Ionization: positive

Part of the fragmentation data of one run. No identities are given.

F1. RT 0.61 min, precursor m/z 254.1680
{70.069, 18}
{97.081, 8}
{98.065, 55}
{99.067, 4}
{122.102, 18}
{125.076, 65}
{154.079, 6}
{167.123, 61}
{168.128, 6}
{194.137, 4}
{195.120, 100}
{196.122, 7}

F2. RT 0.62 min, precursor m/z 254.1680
{70.069, 18}
{80.053, 5}
{82.069, 4}
{97.082, 4}
{98.065, 69}
{99.069, 4}
{122.101, 12}
{125.076, 70}
{126.075, 4}
{150.092, 3}
{154.078, 8}
{167.125, 58}
{168.126, 6}
{195.120, 100}
{196.124, 11}

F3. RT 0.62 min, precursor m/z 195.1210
{71.955, 8}
{83.079, 8}
{91.058, 74}
{94.075, 7}
{97.082, 8}
{98.065, 41}
{107.056, 8}
{107.073, 7}
{109.012, 7}
{115.062, 16}
{119.057, 6}
{125.076, 24}
{126.057, 7}
{127.059, 25}
{128.055, 19}
{130.069, 18}
{137.057, 10}
{152.111, 13}
{152.127, 12}
{154.068, 100}
{182.087, 12}
{193.071, 8}

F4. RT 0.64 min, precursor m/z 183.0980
{89.043, 4}
{115.059, 100}
{116.061, 9}
{140.055, 5}
{141.061, 5}
{142.070, 4}
{154.071, 5}
{168.075, 14}
{183.098, 45}

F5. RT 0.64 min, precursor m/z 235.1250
{70.069, 11}
{81.048, 7}
{82.057, 13}
{83.064, 15}
{93.049, 24}
{94.052, 3}
{95.065, 4}
{110.076, 100}
{111.078, 14}
{121.073, 4}
{137.073, 5}
{154.077, 4}
{162.110, 9}

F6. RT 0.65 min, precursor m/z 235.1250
{70.068, 11}
{81.048, 12}
{82.056, 18}
{83.065, 20}
{93.049, 32}
{110.076, 100}
{111.079, 3}
{119.076, 3}
{121.045, 3}
{123.098, 3}
{137.076, 4}
{154.077, 4}
{162.109, 8}

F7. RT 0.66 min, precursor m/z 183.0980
{89.043, 4}
{115.059, 100}
{116.062, 8}
{140.054, 5}
{141.063, 4}
{142.069, 4}
{167.070, 5}
{168.074, 12}
{181.083, 4}
{183.098, 53}

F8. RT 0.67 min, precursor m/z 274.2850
{70.069, 56}
{88.080, 100}
{95.993, 12}
{102.096, 14}
{103.059, 15}
{106.090, 47}
{107.053, 8}
{111.066, 17}
{116.062, 11}
{120.086, 20}
{124.103, 11}
{136.111, 13}
{137.113, 11}
{141.080, 13}
{143.076, 19}
{144.087, 14}
{146.067, 25}
{154.072, 8}
{212.248, 7}
{230.248, 15}
{256.280, 15}
{274.285, 42}

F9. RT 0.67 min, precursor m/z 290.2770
{74.064, 3}
{88.080, 100}
{89.082, 3}
{118.092, 12}
{242.256, 85}
{243.259, 10}

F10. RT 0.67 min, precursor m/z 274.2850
{70.069, 32}
{85.104, 11}
{88.080, 70}
{89.083, 7}
{91.058, 7}
{102.096, 29}
{103.055, 6}
{103.065, 6}
{106.092, 23}
{110.072, 9}
{115.058, 20}
{118.069, 27}
{123.098, 7}
{129.133, 6}
{132.089, 7}
{144.088, 10}
{145.059, 8}
{189.145, 6}
{212.250, 11}
{256.272, 39}
{257.281, 9}
{274.285, 100}

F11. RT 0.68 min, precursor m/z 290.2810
{118.092, 11}
{242.255, 100}
{243.258, 15}

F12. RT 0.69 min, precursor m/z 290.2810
{74.064, 3}
{88.080, 100}
{89.083, 4}
{118.091, 13}
{242.256, 85}
{243.258, 13}

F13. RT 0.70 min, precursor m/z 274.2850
{70.069, 51}
{71.090, 5}
{85.102, 6}
{88.079, 72}
{91.063, 10}
{102.095, 25}
{103.057, 12}
{106.091, 37}
{115.060, 6}
{118.068, 18}
{130.076, 6}
{136.073, 5}
{142.067, 8}
{144.086, 10}
{146.064, 24}
{158.066, 7}
{167.081, 6}
{212.243, 9}
{247.115, 5}
{256.269, 24}
{257.269, 10}
{274.281, 100}

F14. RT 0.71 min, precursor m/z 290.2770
{74.065, 3}
{88.080, 100}
{118.091, 12}
{242.256, 70}
{243.260, 12}

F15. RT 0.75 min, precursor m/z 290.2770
{74.064, 5}
{88.080, 100}
{118.093, 10}
{242.255, 83}
{243.260, 11}

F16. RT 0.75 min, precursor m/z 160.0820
{77.042, 3}
{89.043, 5}
{102.050, 3}
{103.059, 6}
{115.059, 32}
{116.061, 5}
{117.062, 19}
{118.066, 3}
{128.056, 4}
{130.070, 100}
{131.074, 11}
{132.084, 9}
{142.070, 5}
{143.079, 18}
{160.082, 4}

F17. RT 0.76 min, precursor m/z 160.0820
{77.043, 3}
{89.042, 4}
{102.050, 3}
{103.058, 5}
{115.059, 28}
{116.059, 3}
{117.062, 18}
{128.055, 5}
{130.070, 100}
{131.075, 9}
{132.085, 8}
{142.070, 6}
{143.078, 19}
{160.082, 4}

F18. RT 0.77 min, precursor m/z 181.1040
{91.060, 3}
{98.062, 5}
{115.060, 32}
{116.059, 4}
{125.076, 100}
{126.079, 8}
{153.108, 8}
{168.074, 6}
{181.104, 27}

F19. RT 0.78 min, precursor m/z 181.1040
{70.069, 55}
{84.048, 12}
{91.058, 4}
{98.065, 8}
{115.059, 18}
{125.076, 100}
{126.079, 5}
{140.053, 3}
{153.108, 8}
{168.073, 4}
{181.103, 23}

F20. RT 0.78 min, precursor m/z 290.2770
{88.080, 100}
{89.083, 5}
{91.060, 5}
{118.090, 18}
{122.088, 4}
{136.077, 3}
{143.079, 3}
{158.065, 3}
{242.256, 93}
{243.262, 10}
{290.275, 3}

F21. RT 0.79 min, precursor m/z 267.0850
{77.039, 8}
{82.066, 8}
{88.022, 12}
{95.065, 9}
{99.047, 9}
{103.061, 8}
{105.073, 11}
{115.061, 9}
{119.040, 25}
{124.082, 11}
{129.076, 10}
{136.067, 100}
{137.071, 9}
{166.083, 11}
{167.063, 15}
{176.062, 45}
{181.086, 14}
{185.081, 8}
{205.152, 8}
{207.095, 17}
{209.101, 8}
{210.137, 12}

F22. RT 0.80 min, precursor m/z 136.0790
{65.039, 8}
{67.030, 4}
{77.043, 12}
{78.049, 5}
{82.043, 8}
{91.060, 63}
{92.029, 33}
{93.050, 9}
{94.047, 5}
{107.058, 6}
{109.044, 3}
{109.060, 3}
{110.038, 6}
{116.988, 11}
{117.067, 5}
{119.040, 100}
{120.043, 4}

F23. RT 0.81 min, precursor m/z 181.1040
{70.069, 56}
{82.070, 6}
{84.049, 16}
{91.059, 14}
{95.054, 4}
{97.081, 13}
{98.064, 10}
{115.059, 51}
{121.044, 3}
{125.075, 100}
{126.080, 6}
{128.069, 4}
{137.108, 4}
{140.056, 5}
{142.073, 5}
{152.073, 6}
{153.107, 6}
{153.147, 4}
{167.069, 4}
{168.074, 9}
{181.104, 24}

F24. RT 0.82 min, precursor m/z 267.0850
{90.043, 7}
{91.056, 23}
{95.059, 6}
{98.066, 13}
{110.089, 7}
{119.047, 9}
{123.089, 11}
{136.067, 100}
{136.107, 7}
{140.051, 10}
{141.079, 9}
{150.072, 10}
{153.104, 15}
{155.092, 12}
{164.119, 6}
{167.072, 11}
{169.087, 6}
{185.088, 6}
{206.094, 8}
{207.099, 8}
{209.112, 6}
{211.097, 7}

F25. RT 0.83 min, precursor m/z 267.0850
{91.058, 19}
{95.064, 8}
{97.079, 15}
{109.056, 15}
{109.078, 20}
{119.040, 37}
{130.069, 21}
{136.067, 100}
{144.078, 8}
{149.094, 6}
{158.194, 7}
{167.058, 8}
{167.070, 10}
{168.086, 7}
{169.091, 7}
{176.065, 12}
{198.943, 10}
{206.085, 7}
{213.082, 8}
{216.936, 7}
{241.094, 15}
{242.096, 11}

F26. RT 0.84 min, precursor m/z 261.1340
{70.069, 14}
{77.042, 7}
{91.058, 36}
{96.049, 5}
{98.064, 19}
{107.053, 100}
{108.057, 6}
{113.076, 7}
{119.054, 14}
{136.081, 34}
{137.081, 4}
{153.072, 4}
{154.080, 12}
{155.085, 5}

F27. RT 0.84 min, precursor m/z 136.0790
{65.041, 5}
{65.051, 3}
{77.043, 7}
{81.055, 4}
{89.044, 4}
{91.058, 65}
{92.026, 36}
{93.029, 5}
{93.051, 8}
{94.046, 5}
{94.072, 4}
{95.063, 4}
{106.069, 5}
{107.049, 9}
{107.058, 6}
{107.079, 6}
{109.060, 5}
{109.075, 4}
{110.038, 11}
{117.061, 5}
{119.040, 100}

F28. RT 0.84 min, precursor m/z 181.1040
{70.069, 49}
{80.055, 4}
{84.049, 15}
{85.081, 18}
{89.044, 4}
{91.059, 17}
{95.048, 4}
{97.079, 11}
{98.065, 8}
{103.060, 4}
{107.053, 7}
{109.086, 4}
{115.059, 29}
{116.062, 8}
{124.073, 5}
{125.076, 100}
{141.064, 8}
{153.147, 4}
{154.071, 5}
{165.071, 6}
{168.074, 10}
{181.105, 26}

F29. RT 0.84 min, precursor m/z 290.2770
{74.065, 4}
{88.080, 100}
{89.080, 4}
{118.091, 10}
{242.256, 83}
{243.261, 12}

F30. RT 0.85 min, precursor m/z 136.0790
{65.017, 10}
{89.041, 5}
{91.061, 33}
{92.029, 38}
{92.056, 4}
{93.052, 6}
{94.044, 5}
{98.089, 7}
{107.057, 10}
{117.063, 4}
{119.040, 100}
{120.046, 4}
{122.097, 5}

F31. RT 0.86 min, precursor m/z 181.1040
{70.069, 72}
{77.045, 4}
{80.055, 9}
{84.048, 10}
{85.079, 6}
{91.059, 16}
{93.060, 4}
{96.083, 4}
{97.077, 8}
{97.085, 5}
{98.066, 12}
{114.062, 4}
{115.060, 32}
{116.059, 6}
{123.097, 7}
{125.076, 100}
{126.078, 5}
{140.054, 6}
{153.103, 4}
{153.146, 9}
{168.066, 4}
{181.105, 23}

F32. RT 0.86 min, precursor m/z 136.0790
{65.043, 8}
{80.052, 7}
{80.980, 4}
{85.077, 4}
{91.058, 30}
{92.028, 37}
{93.032, 5}
{93.048, 5}
{94.042, 9}
{94.068, 4}
{106.060, 4}
{107.047, 6}
{107.057, 10}
{108.059, 3}
{110.042, 4}
{119.039, 100}
{120.041, 6}
{121.090, 5}
{122.093, 16}
{123.095, 6}

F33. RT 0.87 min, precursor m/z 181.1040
{70.069, 48}
{77.043, 3}
{80.053, 5}
{84.050, 14}
{85.080, 11}
{91.059, 6}
{93.061, 4}
{97.079, 4}
{98.065, 12}
{109.080, 3}
{115.060, 21}
{123.096, 3}
{125.076, 100}
{126.082, 10}
{140.054, 4}
{153.105, 5}
{153.145, 6}
{181.105, 23}

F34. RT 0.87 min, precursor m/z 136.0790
{65.041, 6}
{80.975, 6}
{82.037, 5}
{82.068, 3}
{91.059, 34}
{92.029, 32}
{93.046, 4}
{94.046, 10}
{96.085, 3}
{107.053, 37}
{110.043, 3}
{118.064, 4}
{119.039, 100}
{119.066, 4}
{120.043, 4}

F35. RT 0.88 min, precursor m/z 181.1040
{70.069, 71}
{71.070, 3}
{80.052, 10}
{84.048, 10}
{85.080, 4}
{91.061, 6}
{97.080, 10}
{98.064, 12}
{111.099, 5}
{115.058, 19}
{125.076, 100}
{153.109, 12}
{181.104, 28}

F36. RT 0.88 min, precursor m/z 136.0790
{65.043, 10}
{67.046, 5}
{70.065, 3}
{78.045, 4}
{80.976, 13}
{83.065, 4}
{91.059, 33}
{92.029, 52}
{92.062, 9}
{93.030, 10}
{94.044, 11}
{95.054, 4}
{95.066, 3}
{107.052, 13}
{109.059, 4}
{110.040, 6}
{119.039, 100}
{120.038, 5}

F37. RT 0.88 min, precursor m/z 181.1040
{68.052, 4}
{70.068, 67}
{71.074, 4}
{77.041, 3}
{80.054, 3}
{84.049, 22}
{85.081, 10}
{91.058, 12}
{95.051, 4}
{96.049, 3}
{97.080, 8}
{98.063, 5}
{109.083, 4}
{115.060, 31}
{125.076, 100}
{126.077, 11}
{127.059, 4}
{152.067, 4}
{153.108, 12}
{153.143, 3}
{154.073, 9}
{154.114, 4}

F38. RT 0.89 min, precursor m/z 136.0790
{65.018, 3}
{65.044, 5}
{77.041, 8}
{79.061, 3}
{83.032, 3}
{83.062, 3}
{91.060, 34}
{92.029, 48}
{107.052, 14}
{108.046, 3}
{108.059, 4}
{109.103, 5}
{110.043, 10}
{119.041, 100}
{120.026, 4}

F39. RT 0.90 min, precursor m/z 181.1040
{68.054, 7}
{70.069, 59}
{71.070, 4}
{80.055, 4}
{82.037, 3}
{84.049, 12}
{85.079, 9}
{91.059, 9}
{97.081, 10}
{98.061, 7}
{115.060, 12}
{125.076, 100}
{126.078, 13}
{152.063, 3}
{153.108, 4}
{153.146, 3}
{181.105, 28}

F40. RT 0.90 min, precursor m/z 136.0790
{56.048, 6}
{65.015, 5}
{77.043, 10}
{85.081, 5}
{87.030, 5}
{89.041, 3}
{91.060, 38}
{92.029, 26}
{94.043, 4}
{94.071, 4}
{96.070, 5}
{107.050, 9}
{107.065, 5}
{110.040, 4}
{115.131, 3}
{119.040, 100}
{119.103, 3}
{120.043, 14}

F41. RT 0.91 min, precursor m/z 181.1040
{70.069, 55}
{84.049, 11}
{85.081, 5}
{91.059, 4}
{97.080, 5}
{98.067, 3}
{109.080, 5}
{115.061, 10}
{125.076, 100}
{126.083, 4}
{153.110, 8}
{153.143, 4}
{181.105, 31}

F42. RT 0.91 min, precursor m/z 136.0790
{65.017, 9}
{65.043, 9}
{67.048, 6}
{77.041, 18}
{80.051, 6}
{80.976, 9}
{81.043, 12}
{81.055, 8}
{82.070, 17}
{90.047, 7}
{91.058, 92}
{92.028, 51}
{93.049, 13}
{94.043, 22}
{94.066, 6}
{108.070, 10}
{110.039, 18}
{112.106, 6}
{118.066, 13}
{119.041, 100}
{120.034, 11}
{120.046, 11}

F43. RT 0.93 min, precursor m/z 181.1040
{68.054, 3}
{70.069, 45}
{77.042, 4}
{84.048, 13}
{91.057, 6}
{97.080, 4}
{98.065, 9}
{115.059, 5}
{125.076, 100}
{126.078, 8}
{153.108, 7}
{181.104, 25}

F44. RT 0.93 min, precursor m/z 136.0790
{65.016, 8}
{77.043, 30}
{78.056, 9}
{81.018, 5}
{82.066, 9}
{86.019, 6}
{91.059, 48}
{92.022, 7}
{92.031, 32}
{93.008, 8}
{93.020, 9}
{94.042, 12}
{94.073, 8}
{95.078, 10}
{104.056, 9}
{105.052, 5}
{106.067, 9}
{107.057, 27}
{109.078, 13}
{115.056, 5}
{119.039, 100}
{120.041, 9}

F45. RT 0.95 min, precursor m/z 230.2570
{70.069, 22}
{71.074, 5}
{71.090, 7}
{81.050, 9}
{84.049, 12}
{85.047, 9}
{91.057, 8}
{97.082, 5}
{98.064, 14}
{108.060, 13}
{122.068, 9}
{122.088, 8}
{125.076, 100}
{126.081, 8}
{128.067, 9}
{153.107, 6}
{181.104, 32}
{182.111, 8}
{186.099, 8}
{189.071, 7}
{212.248, 11}
{230.257, 21}

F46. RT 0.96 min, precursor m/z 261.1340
{70.069, 15}
{77.043, 8}
{91.059, 32}
{96.049, 5}
{98.064, 9}
{107.054, 100}
{108.057, 7}
{113.075, 9}
{119.054, 13}
{136.081, 26}
{137.079, 4}
{153.071, 4}
{154.079, 16}
{155.086, 4}

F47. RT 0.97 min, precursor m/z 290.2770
{88.080, 100}
{89.083, 3}
{118.091, 15}
{242.256, 78}
{243.259, 10}

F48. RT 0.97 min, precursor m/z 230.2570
{70.071, 26}
{71.074, 9}
{80.052, 7}
{82.068, 9}
{84.038, 7}
{84.046, 18}
{84.088, 7}
{91.058, 9}
{98.063, 6}
{103.058, 14}
{108.062, 14}
{108.084, 7}
{116.051, 6}
{125.076, 100}
{126.078, 26}
{153.109, 19}
{170.192, 7}
{181.105, 47}
{182.104, 36}
{212.247, 8}
{218.089, 5}
{230.255, 13}

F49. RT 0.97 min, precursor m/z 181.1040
{70.069, 36}
{84.049, 12}
{98.064, 5}
{115.061, 4}
{125.076, 100}
{126.080, 5}
{153.110, 9}
{181.105, 22}

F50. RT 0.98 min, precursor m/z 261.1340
{70.069, 14}
{77.042, 8}
{91.059, 31}
{96.049, 4}
{98.064, 9}
{107.054, 100}
{108.057, 6}
{113.076, 7}
{119.054, 10}
{136.081, 25}
{137.082, 3}
{153.073, 4}
{154.080, 14}
{155.086, 4}

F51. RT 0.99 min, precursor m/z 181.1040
{70.069, 52}
{80.053, 4}
{84.048, 14}
{97.078, 4}
{98.065, 8}
{108.086, 4}
{115.059, 4}
{125.076, 100}
{126.078, 5}
{138.135, 3}
{153.112, 5}
{165.076, 4}
{181.104, 23}

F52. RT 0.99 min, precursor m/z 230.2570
{70.068, 21}
{81.047, 16}
{84.048, 20}
{91.058, 12}
{97.079, 7}
{98.063, 10}
{103.057, 10}
{120.084, 17}
{125.075, 100}
{126.079, 39}
{128.065, 12}
{130.068, 18}
{134.064, 8}
{143.073, 9}
{153.108, 15}
{155.073, 7}
{181.103, 41}
{182.108, 24}
{202.077, 16}
{212.247, 21}
{213.258, 10}
{230.255, 30}

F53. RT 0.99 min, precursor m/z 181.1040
{70.068, 65}
{80.052, 4}
{84.049, 13}
{91.057, 4}
{97.080, 5}
{98.065, 9}
{125.076, 100}
{126.079, 9}
{153.109, 10}
{181.104, 27}

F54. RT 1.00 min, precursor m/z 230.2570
{70.067, 37}
{71.091, 7}
{81.050, 8}
{82.064, 16}
{84.048, 20}
{85.102, 6}
{91.059, 12}
{99.096, 7}
{108.061, 12}
{115.063, 13}
{125.076, 100}
{126.079, 26}
{128.051, 6}
{128.068, 8}
{130.071, 26}
{142.080, 13}
{153.073, 6}
{153.107, 23}
{156.085, 8}
{181.102, 68}
{182.109, 17}
{212.243, 31}

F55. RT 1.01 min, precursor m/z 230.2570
{57.075, 9}
{70.070, 36}
{71.089, 14}
{84.049, 13}
{91.058, 27}
{97.082, 10}
{98.063, 10}
{103.060, 15}
{125.075, 100}
{126.082, 16}
{127.056, 11}
{128.066, 9}
{130.070, 15}
{143.079, 8}
{144.040, 10}
{153.109, 12}
{154.065, 13}
{167.067, 9}
{181.106, 31}
{182.107, 12}
{212.243, 46}
{230.256, 27}

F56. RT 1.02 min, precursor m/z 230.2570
{70.068, 21}
{71.071, 11}
{71.089, 13}
{81.046, 14}
{84.051, 18}
{89.044, 12}
{91.061, 21}
{108.059, 14}
{109.082, 11}
{116.054, 15}
{120.088, 11}
{125.075, 100}
{126.078, 37}
{128.068, 14}
{129.072, 15}
{130.074, 17}
{153.108, 15}
{167.070, 11}
{181.104, 80}
{182.107, 29}
{202.090, 14}
{212.244, 20}

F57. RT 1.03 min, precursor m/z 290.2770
{74.064, 3}
{88.080, 100}
{89.083, 3}
{118.091, 16}
{242.256, 73}
{243.259, 13}

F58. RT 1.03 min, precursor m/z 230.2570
{70.069, 42}
{71.071, 10}
{77.042, 9}
{81.074, 9}
{84.047, 18}
{85.107, 16}
{91.059, 22}
{98.065, 19}
{108.059, 7}
{125.075, 100}
{126.078, 24}
{130.067, 18}
{131.092, 9}
{144.080, 7}
{153.109, 15}
{154.072, 8}
{181.107, 43}
{182.110, 15}
{185.084, 9}
{191.091, 8}
{202.083, 14}
{212.246, 21}

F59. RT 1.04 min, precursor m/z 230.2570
{57.073, 9}
{62.063, 9}
{70.068, 23}
{71.090, 22}
{77.041, 12}
{81.049, 14}
{84.047, 22}
{91.060, 19}
{103.059, 9}
{108.058, 15}
{120.087, 12}
{125.076, 100}
{126.078, 38}
{129.063, 12}
{131.085, 17}
{156.091, 15}
{181.106, 19}
{182.103, 16}
{190.070, 10}
{202.087, 16}
{212.241, 40}
{230.256, 73}

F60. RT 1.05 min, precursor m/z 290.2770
{74.063, 3}
{88.080, 100}
{89.083, 3}
{118.090, 16}
{242.256, 69}
{243.259, 13}
